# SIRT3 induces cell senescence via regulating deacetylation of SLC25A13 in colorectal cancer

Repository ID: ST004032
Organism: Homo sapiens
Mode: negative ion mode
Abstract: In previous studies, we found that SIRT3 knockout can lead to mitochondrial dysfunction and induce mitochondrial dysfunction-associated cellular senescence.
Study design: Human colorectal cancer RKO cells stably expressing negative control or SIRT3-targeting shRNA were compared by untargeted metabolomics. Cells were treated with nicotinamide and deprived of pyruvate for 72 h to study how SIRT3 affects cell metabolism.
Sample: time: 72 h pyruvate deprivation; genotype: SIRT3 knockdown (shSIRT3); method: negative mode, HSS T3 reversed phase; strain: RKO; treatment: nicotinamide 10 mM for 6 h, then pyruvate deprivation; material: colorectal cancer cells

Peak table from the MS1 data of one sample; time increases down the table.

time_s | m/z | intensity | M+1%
56 | 142.9732 | 1.0e6 | -
56 | 498.9386 | 9.7e5 | -
56 | 350.8154 | 9.6e5 | -
56 | 318.8752 | 9.1e5 | -
56 | 218.9311 | 7.9e5 | -
56 | 408.7717 | 7.4e5 | -
56 | 204.0498 | 7.0e5 | -
56 | 374.9380 | 6.9e5 | -
56 | 230.8566 | 6.8e5 | -
56 | 80.9614 | 6.7e5 | -
56 | 438.0167 | 6.7e5 | -
56 | 258.0373 | 6.2e5 | -
56 | 472.8183 | 6.1e5 | -
56 | 510.7610 | 5.7e5 | -
56 | 357.0693 | 5.2e5 | -
56 | 352.0188 | 4.8e5 | -
57 | 412.8804 | 2.1e6 | -
57 | 280.1025 | 2.0e6 | -
57 | 452.8029 | 1.7e6 | -
57 | 292.9222 | 1.6e6 | -
57 | 220.0812 | 1.6e6 | -
57 | 254.9009 | 1.2e6 | -
57 | 388.9404 | 1.2e6 | -
57 | 348.8181 | 1.2e6 | -
57 | 286.9692 | 1.2e6 | -
57 | 310.8624 | 1.2e6 | -
57 | 172.8976 | 1.1e6 | -
57 | 532.8390 | 1.1e6 | -
57 | 318.9765 | 9.9e5 | -
57 | 230.9606 | 9.5e5 | -
57 | 348.9692 | 9.5e5 | -
57 | 379.0809 | 9.3e5 | -
57 | 330.9588 | 8.7e5 | -
57 | 436.9381 | 8.5e5 | -
57 | 138.9128 | 7.7e5 | -
57 | 130.0491 | 7.2e5 | -
57 | 286.9225 | 7.0e5 | -
57 | 268.9588 | 6.6e5 | -
57 | 346.9900 | 5.6e5 | -
57 | 450.8362 | 5.4e5 | -
